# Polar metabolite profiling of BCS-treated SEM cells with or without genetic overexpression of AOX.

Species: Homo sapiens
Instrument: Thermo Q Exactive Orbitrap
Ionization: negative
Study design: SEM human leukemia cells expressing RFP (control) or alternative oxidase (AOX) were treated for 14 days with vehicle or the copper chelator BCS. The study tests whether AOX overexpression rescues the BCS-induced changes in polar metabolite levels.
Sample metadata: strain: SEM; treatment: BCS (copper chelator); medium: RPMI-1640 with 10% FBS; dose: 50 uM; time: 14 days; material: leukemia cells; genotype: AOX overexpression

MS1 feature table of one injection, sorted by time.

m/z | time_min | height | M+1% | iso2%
295.039 | 17.91 | 9.6e4 | - | -
85.752 | 17.91 | 9.4e4 | - | -
73.727 | 17.91 | 8.9e4 | - | -
269.249 | 17.91 | 8.3e4 | - | -
378.886 | 17.91 | 6.4e4 | - | -
567.831 | 17.92 | 2.2e5 | - | -
469.855 | 17.92 | 4.9e4 | - | -
96.988 | 17.93 | 1.1e6 | - | -
864.724 | 17.93 | 8.2e5 | - | -
480.853 | 17.93 | 6.3e5 | - | -
792.246 | 17.93 | 4.3e5 | 62 | -
825.231 | 17.93 | 4.2e5 | - | -
392.855 | 17.93 | 3.9e5 | - | -
124.972 | 17.93 | 3.0e5 | - | -
932.699 | 17.93 | 2.6e5 | - | -
931.195 | 17.93 | 2.5e5 | - | -
79.865 | 17.93 | 2.2e5 | - | -
726.780 | 17.93 | 2.2e5 | - | -
878.214 | 17.93 | 2.0e5 | 98 | -
246.942 | 17.93 | 1.7e5 | - | -
692.786 | 17.93 | 1.6e5 | - | -
230.947 | 17.93 | 1.6e5 | - | -
242.947 | 17.93 | 1.5e5 | - | -
966.017 | 17.93 | 1.5e5 | - | -
580.814 | 17.93 | 1.3e5 | - | -
73.978 | 17.93 | 1.2e5 | - | -
139.001 | 17.93 | 1.1e5 | - | -
82.087 | 17.93 | 1.1e5 | - | -
489.853 | 17.93 | 1.0e5 | - | -
87.974 | 17.93 | 1.0e5 | - | -
85.029 | 17.93 | 1.0e5 | - | -
449.861 | 17.93 | 9.5e4 | - | -
369.386 | 17.93 | 8.9e4 | - | -
375.923 | 17.93 | 8.1e4 | - | -
500.815 | 17.93 | 7.7e4 | - | -
74.962 | 17.93 | 6.4e4 | - | -
109.041 | 17.93 | 6.0e4 | - | -
87.973 | 17.93 | 5.4e4 | - | -
686.281 | 17.95 | 4.9e5 | 69 | -
269.958 | 17.95 | 4.2e5 | - | -
633.297 | 17.95 | 4.2e5 | - | -
560.317 | 17.95 | 3.9e5 | - | -
401.370 | 17.95 | 1.2e6 | 9 | -
202.953 | 17.95 | 1.1e6 | - | -
336.901 | 17.95 | 8.4e5 | - | -
82.975 | 17.95 | 8.4e5 | - | -
802.741 | 17.95 | 6.3e5 | - | -
739.262 | 17.95 | 5.5e5 | 64 | -
402.884 | 17.95 | 5.5e5 | - | -
860.053 | 17.95 | 5.4e5 | - | -
666.282 | 17.95 | 5.4e5 | 61 | -
789.408 | 17.95 | 5.2e5 | - | -
719.266 | 17.95 | 5.2e5 | - | -
150.962 | 17.95 | 3.7e5 | - | -
91.639 | 17.95 | 3.7e5 | - | -
898.210 | 17.95 | 3.4e5 | 60 | -
167.961 | 17.95 | 3.2e5 | - | -
845.229 | 17.95 | 3.1e5 | 94 | -
620.815 | 17.95 | 2.7e5 | - | -
458.827 | 17.95 | 2.4e5 | - | -
99.006 | 17.95 | 2.2e5 | - | -
803.074 | 17.95 | 2.2e5 | - | -
185.976 | 17.95 | 1.7e5 | - | -
673.800 | 17.95 | 1.7e5 | - | -
394.852 | 17.95 | 1.5e5 | - | -
91.638 | 17.95 | 1.3e5 | - | -
100.002 | 17.95 | 1.2e5 | - | -
384.875 | 17.95 | 9.9e4 | - | -
694.760 | 17.95 | 9.7e4 | - | -
540.820 | 17.95 | 9.3e4 | - | -
191.950 | 17.95 | 7.9e4 | - | -
161.976 | 17.95 | 7.8e4 | - | -
100.219 | 17.95 | 7.6e4 | - | -
314.918 | 17.95 | 6.6e4 | - | -
641.778 | 17.95 | 6.0e4 | - | -
348.911 | 17.95 | 4.9e4 | - | -
579.812 | 17.97 | 1.2e6 | - | -
286.890 | 17.97 | 4.8e5 | - | -
343.897 | 17.97 | 2.5e5 | - | -
454.352 | 17.97 | 1.6e5 | - | -
758.759 | 17.98 | 1.2e6 | 26 | -
368.384 | 17.98 | 1.1e6 | 61 | -
164.978 | 17.98 | 8.7e5 | - | -
362.891 | 17.98 | 8.0e5 | - | -
950.693 | 17.98 | 7.5e5 | - | -
164.964 | 17.98 | 5.9e5 | - | -
277.925 | 17.98 | 5.5e5 | - | -
931.697 | 17.98 | 5.2e5 | - | -
171.960 | 17.98 | 4.6e5 | - | -
220.179 | 17.98 | 4.0e5 | - | -
309.951 | 17.98 | 3.9e5 | - | -
789.744 | 17.98 | 2.8e5 | - | -
182.989 | 17.98 | 2.4e5 | - | -
182.923 | 17.98 | 2.0e5 | - | -
138.999 | 17.98 | 1.5e5 | - | -
284.958 | 17.98 | 1.4e5 | - | -
697.109 | 17.98 | 1.4e5 | - | -
315.402 | 17.98 | 1.3e5 | - | -
498.819 | 17.98 | 1.3e5 | - | -
71.014 | 17.98 | 1.2e5 | - | -
699.776 | 17.98 | 1.1e5 | - | -
85.752 | 17.98 | 1.0e5 | - | -
527.330 | 17.98 | 9.1e4 | - | -
294.765 | 17.98 | 8.1e4 | - | -
564.792 | 17.98 | 7.9e4 | - | -
293.920 | 17.98 | 7.5e4 | - | -
72.535 | 17.98 | 7.5e4 | - | -
166.040 | 17.98 | 7.5e4 | - | -
334.738 | 17.98 | 6.8e4 | - | -
418.904 | 17.98 | 6.6e4 | - | -
282.941 | 17.98 | 6.5e4 | - | -
522.863 | 18.00 | 6.0e5 | - | -
400.813 | 18.00 | 1.6e5 | - | -
334.855 | 18.00 | 1.6e5 | - | -
628.830 | 18.00 | 1.2e5 | - | -
228.913 | 18.00 | 1.1e5 | - | -
440.797 | 18.00 | 1.1e5 | - | -
634.300 | 18.00 | 5.7e4 | - | -
897.709 | 18.00 | 1.0e6 | - | -
453.850 | 18.00 | 1.0e6 | - | -
442.865 | 18.00 | 6.3e5 | - | -
838.063 | 18.00 | 5.5e5 | - | -
588.836 | 18.00 | 3.7e5 | - | -
203.987 | 18.00 | 3.0e5 | - | -
633.798 | 18.00 | 2.9e5 | - | -
408.884 | 18.00 | 2.5e5 | - | -
812.747 | 18.00 | 2.4e5 | - | -
156.955 | 18.00 | 2.2e5 | - | -
580.313 | 18.00 | 2.1e5 | - | -
865.730 | 18.00 | 1.5e5 | - | -
229.021 | 18.00 | 1.5e5 | - | -
860.387 | 18.00 | 1.4e5 | - | -
363.887 | 18.00 | 1.2e5 | - | -
84.991 | 18.00 | 1.1e5 | - | -
375.870 | 18.00 | 1.0e5 | - | -
253.927 | 18.00 | 9.7e4 | - | -
359.892 | 18.00 | 9.6e4 | - | -
590.814 | 18.00 | 8.7e4 | - | -
83.726 | 18.00 | 7.9e4 | - | -
468.855 | 18.02 | 4.6e5 | - | -
294.876 | 18.02 | 1.1e5 | - | -
600.818 | 18.02 | 6.9e4 | - | -
390.922 | 18.02 | 5.9e4 | - | -
697.444 | 18.02 | 5.0e4 | - | -
228.901 | 18.02 | 4.8e4 | - | -
877.713 | 18.03 | 1.2e6 | - | -
272.921 | 18.03 | 1.1e6 | - | -
144.975 | 18.03 | 1.1e6 | - | -
296.920 | 18.03 | 9.5e5 | - | -
507.835 | 18.03 | 7.4e5 | 47 | -
719.767 | 18.03 | 6.3e5 | 33 | -
613.301 | 18.03 | 5.6e5 | 14 | -
895.373 | 18.03 | 5.4e5 | - | -
970.689 | 18.03 | 5.1e5 | - | -
772.250 | 18.03 | 4.7e5 | 74 | -
767.418 | 18.03 | 4.5e5 | - | -
754.088 | 18.03 | 4.4e5 | - | -
123.971 | 18.03 | 4.1e5 | - | -
188.930 | 18.03 | 2.5e5 | - | -
654.792 | 18.03 | 2.5e5 | - | -
873.717 | 18.03 | 2.4e5 | - | -
124.001 | 18.03 | 2.2e5 | - | -
767.751 | 18.03 | 2.2e5 | - | -
825.063 | 18.03 | 1.8e5 | - | -
574.821 | 18.03 | 1.7e5 | - | -
168.962 | 18.03 | 1.6e5 | - | -
646.791 | 18.03 | 1.4e5 | - | -
226.018 | 18.03 | 1.4e5 | - | -
76.200 | 18.03 | 1.3e5 | - | -
188.871 | 18.03 | 1.1e5 | - | -
400.656 | 18.03 | 9.6e4 | - | -
218.968 | 18.03 | 9.6e4 | - | -
144.111 | 18.03 | 7.8e4 | - | -
227.924 | 18.03 | 7.6e4 | - | -
74.962 | 18.03 | 7.4e4 | - | -
399.884 | 18.03 | 7.1e4 | - | -
386.881 | 18.03 | 7.1e4 | - | -
295.405 | 18.05 | 2.9e5 | - | -
696.775 | 18.05 | 1.7e5 | - | -
694.805 | 18.05 | 1.1e5 | - | -
667.286 | 18.05 | 7.2e4 | - | -
190.955 | 18.05 | 1.1e6 | - | -
908.711 | 18.05 | 9.0e5 | - | -
163.963 | 18.05 | 7.7e5 | - | -
484.850 | 18.05 | 5.8e5 | - | -
983.678 | 18.05 | 4.1e5 | - | -
162.953 | 18.05 | 4.0e5 | - | -
162.967 | 18.05 | 3.6e5 | - | -
683.444 | 18.05 | 3.1e5 | - | -
706.783 | 18.05 | 2.7e5 | - | -
122.963 | 18.05 | 2.1e5 | - | -
228.841 | 18.05 | 2.1e5 | - | -
122.971 | 18.05 | 1.9e5 | - | -
377.910 | 18.05 | 1.7e5 | - | -
82.973 | 18.05 | 1.7e5 | - | -
162.906 | 18.05 | 1.7e5 | - | -
951.194 | 18.05 | 1.5e5 | - | -
417.903 | 18.05 | 1.5e5 | - | -
271.946 | 18.05 | 1.4e5 | - | -
163.994 | 18.05 | 1.2e5 | - | -
378.886 | 18.05 | 1.1e5 | - | -
177.092 | 18.05 | 9.5e4 | - | -
483.874 | 18.05 | 9.1e4 | - | -
417.860 | 18.05 | 7.3e4 | - | -
403.879 | 18.07 | 9.6e4 | - | -
269.928 | 18.08 | 3.1e5 | - | -
163.016 | 18.08 | 1.5e5 | - | -
165.973 | 18.08 | 1.5e5 | - | -
123.004 | 18.08 | 1.1e5 | - | -
334.735 | 18.08 | 1.0e5 | - | -
115.003 | 18.08 | 8.9e4 | - | -
88.004 | 18.08 | 8.1e4 | - | -
454.851 | 18.08 | 7.3e4 | - | -
500.816 | 18.10 | 4.9e4 | - | -
188.956 | 18.10 | 9.3e4 | - | -
412.886 | 18.10 | 7.7e4 | - | -
874.051 | 18.10 | 7.2e4 | - | -
335.061 | 18.10 | 7.1e4 | - | -
140.934 | 18.10 | 6.9e4 | - | -
687.282 | 18.10 | 4.9e4 | - | -
564.792 | 18.10 | 4.8e4 | - | -
138.020 | 18.13 | 7.5e5 | - | -
129.019 | 18.13 | 3.6e5 | - | -
188.930 | 18.13 | 1.9e5 | - | -
257.922 | 18.13 | 1.0e5 | - | -
112.988 | 18.13 | 8.9e4 | - | -
350.930 | 18.13 | 6.9e4 | - | -
399.884 | 18.13 | 6.4e4 | - | -
984.180 | 18.15 | 5.6e4 | - | -
124.001 | 18.17 | 1.5e5 | - | -
803.073 | 18.17 | 1.2e5 | - | -
895.708 | 18.17 | 8.8e4 | - | -
840.763 | 18.17 | 6.7e4 | - | -
262.908 | 18.17 | 5.5e4 | - | -
161.952 | 18.17 | 5.0e4 | - | -
162.954 | 18.20 | 1.7e5 | - | -
122.963 | 18.20 | 1.6e5 | - | -
372.894 | 18.20 | 1.3e5 | - | -
266.929 | 18.20 | 1.3e5 | - | -
306.922 | 18.20 | 1.3e5 | - | -
291.895 | 18.20 | 7.5e4 | - | -
220.147 | 18.20 | 5.8e4 | - | -
221.182 | 18.20 | 4.9e4 | - | -
438.865 | 18.20 | 4.9e4 | - | -
188.931 | 18.22 | 1.5e5 | - | -
860.387 | 18.22 | 8.6e4 | - | -
228.837 | 18.22 | 8.1e4 | - | -
93.019 | 18.25 | 7.7e4 | - | -
154.947 | 18.25 | 6.2e4 | - | -
162.902 | 18.25 | 5.5e4 | - | -
122.963 | 18.27 | 1.2e5 | - | -
246.930 | 18.27 | 6.2e4 | - | -
843.387 | 18.27 | 5.9e4 | - | -
587.798 | 18.27 | 5.6e4 | - | -
188.949 | 18.30 | 7.1e4 | - | -
156.943 | 18.30 | 7.1e4 | - | -
375.869 | 18.32 | 1.3e5 | - | -
640.782 | 18.32 | 1.1e5 | 16 | -
620.786 | 18.32 | 9.9e4 | - | -
746.746 | 18.32 | 1.5e5 | - | -
779.734 | 18.32 | 1.3e5 | - | -
726.751 | 18.32 | 1.2e5 | - | -
832.716 | 18.32 | 1.2e5 | - | -
673.769 | 18.32 | 1.1e5 | 25 | -
799.731 | 18.32 | 1.1e5 | - | -
852.716 | 18.32 | 9.7e4 | - | -
200.957 | 18.32 | 8.4e4 | - | -
865.376 | 18.32 | 5.6e4 | - | -
808.063 | 18.32 | 5.2e4 | - | -
562.800 | 18.34 | 1.9e5 | - | -
693.766 | 18.34 | 1.1e5 | - | -
567.801 | 18.34 | 6.9e4 | - | -
668.765 | 18.34 | 4.9e4 | - | -
456.834 | 18.35 | 4.6e5 | 5 | -
408.855 | 18.35 | 2.9e5 | 11 | -
628.773 | 18.35 | 2.3e5 | 12 | 9
840.706 | 18.35 | 2.2e5 | - | -
355.873 | 18.35 | 2.1e5 | 17 | -
734.737 | 18.35 | 1.8e5 | - | -
946.671 | 18.35 | 1.4e5 | - | -
194.906 | 18.35 | 9.3e4 | - | -
681.757 | 18.35 | 8.5e4 | - | -
701.752 | 18.35 | 7.8e4 | - | -
134.986 | 18.35 | 6.1e4 | - | -
220.944 | 18.35 | 5.0e4 | - | -
522.806 | 18.37 | 2.7e5 | 6 | 8
648.769 | 18.37 | 7.4e4 | 34 | -
350.870 | 18.37 | 9.6e5 | - | -
416.842 | 18.37 | 8.2e5 | 5 | 6
116.928 | 18.37 | 5.2e5 | - | -
856.680 | 18.37 | 1.0e5 | - | -
656.755 | 18.37 | 8.8e4 | 20 | -
117.929 | 18.37 | 6.7e4 | - | -
689.743 | 18.37 | 5.6e4 | - | -
575.789 | 18.37 | 5.2e4 | - | -
326.909 | 18.37 | 5.0e4 | - | -
644.747 | 18.39 | 1.3e5 | 20 | -
363.860 | 18.39 | 7.1e4 | - | -
284.898 | 18.39 | 5.8e4 | - | -
538.779 | 18.40 | 1.6e5 | - | -
424.829 | 18.40 | 8.2e4 | - | -
286.916 | 18.40 | 6.6e4 | - | -
383.856 | 18.40 | 5.9e4 | - | -
697.731 | 18.40 | 5.1e4 | - | -
472.808 | 18.42 | 2.5e5 | - | -
660.721 | 18.42 | 1.0e5 | - | -
578.774 | 18.42 | 9.9e4 | - | -
178.934 | 18.43 | 9.7e5 | - | -
432.816 | 18.43 | 4.7e5 | 9 | 12
594.748 | 18.43 | 7.4e4 | - | -
180.932 | 18.43 | 5.8e4 | - | -
371.847 | 18.43 | 5.8e4 | - | -
366.844 | 18.45 | 4.8e5 | 3 | 15
488.782 | 18.45 | 1.6e5 | - | -
554.755 | 18.45 | 1.3e5 | - | -
326.852 | 18.45 | 7.4e5 | 3 | 14
448.790 | 18.45 | 3.3e5 | 6 | 19
676.697 | 18.45 | 8.0e4 | 20 | 22
180.952 | 18.45 | 5.4e4 | - | -
384.816 | 18.47 | 6.6e4 | - | -
692.671 | 18.47 | 6.0e4 | 30 | 45
610.724 | 18.47 | 5.2e4 | - | -
182.931 | 18.48 | 9.9e5 | 4 | 7
382.818 | 18.48 | 3.7e5 | - | -
504.756 | 18.48 | 1.4e5 | - | -
570.729 | 18.48 | 1.3e5 | - | -
344.824 | 18.48 | 1.2e5 | - | -
200.942 | 18.48 | 1.2e5 | - | -
156.952 | 18.48 | 1.2e5 | - | -
161.958 | 18.48 | 8.2e4 | - | -
626.697 | 18.48 | 5.2e4 | - | -
342.826 | 18.50 | 5.9e5 | - | -
464.764 | 18.50 | 2.6e5 | 8 | 26
586.703 | 18.50 | 9.5e4 | - | -
194.908 | 18.50 | 1.8e5 | - | -
520.730 | 18.50 | 1.1e5 | - | -
398.792 | 18.53 | 2.9e5 | 6 | 26
602.677 | 18.53 | 9.0e4 | - | -
480.737 | 18.55 | 2.3e5 | 6 | 38
580.695 | 18.55 | 5.1e4 | - | -
276.854 | 18.55 | 1.1e6 | 3 | 19
320.844 | 18.55 | 1.2e5 | - | -
536.703 | 18.55 | 9.7e4 | - | -
141.974 | 18.55 | 5.5e4 | - | -
358.800 | 18.57 | 5.8e5 | 4 | 27
618.652 | 18.57 | 8.9e4 | - | -
115.076 | 18.58 | 7.2e5 | - | -
366.845 | 18.60 | 1.7e5 | - | -
198.905 | 18.61 | 1.0e6 | 3 | 14
154.916 | 18.61 | 9.8e5 | - | -
139.976 | 18.61 | 8.2e5 | - | -
74.968 | 18.61 | 1.3e5 | - | -
458.756 | 18.61 | 5.2e4 | - | -
172.917 | 18.61 | 5.0e4 | - | -
292.828 | 18.63 | 7.0e5 | 3 | 29
414.766 | 18.63 | 2.8e5 | 4 | 35
552.677 | 18.63 | 8.2e4 | - | -
636.624 | 18.63 | 5.3e4 | - | -
95.986 | 18.63 | 1.0e6 | - | -
336.818 | 18.63 | 2.3e5 | - | -
436.774 | 18.63 | 9.8e4 | - | -
498.709 | 18.65 | 9.9e4 | - | -
374.774 | 18.66 | 4.1e5 | 6 | 36
156.914 | 18.66 | 1.4e5 | - | -
432.738 | 18.66 | 8.6e4 | - | -
338.816 | 18.66 | 8.4e4 | - | -
514.683 | 18.66 | 7.4e4 | - | -
97.984 | 18.66 | 7.2e4 | - | -
114.980 | 18.66 | 6.8e4 | - | -
177.931 | 18.66 | 5.0e4 | - | -
496.711 | 18.68 | 2.2e5 | - | -
512.685 | 18.68 | 1.4e5 | - | -
634.626 | 18.68 | 9.3e4 | - | -
474.730 | 18.68 | 6.7e4 | - | -
430.740 | 18.68 | 1.7e5 | - | -
596.668 | 18.68 | 7.2e4 | - | -
216.916 | 18.68 | 6.2e4 | - | -
298.862 | 18.71 | 5.0e4 | - | -
244.906 | 18.73 | 4.1e5 | - | -
326.852 | 18.73 | 3.1e5 | - | -
382.818 | 18.73 | 1.8e5 | - | -
448.790 | 18.73 | 1.3e5 | - | -
504.756 | 18.73 | 7.5e4 | - | -
99.009 | 18.76 | 2.8e5 | - | -
166.958 | 18.81 | 9.5e5 | - | -
244.906 | 18.81 | 8.3e5 | - | -
260.880 | 18.81 | 5.5e5 | - | -
326.852 | 18.81 | 3.3e5 | - | -
140.978 | 18.81 | 2.9e5 | - | -
144.976 | 18.81 | 2.2e5 | - | -
178.934 | 18.81 | 2.1e5 | - | -
366.844 | 18.81 | 2.0e5 | - | -
382.818 | 18.81 | 1.6e5 | - | -
80.012 | 18.81 | 1.4e5 | - | -
448.790 | 18.81 | 1.1e5 | - | -
262.878 | 18.81 | 9.0e4 | - | -
112.988 | 18.81 | 7.2e4 | - | -
504.756 | 18.94 | 5.0e4 | - | -
326.852 | 19.02 | 1.7e5 | - | -
448.790 | 19.02 | 8.6e4 | - | -
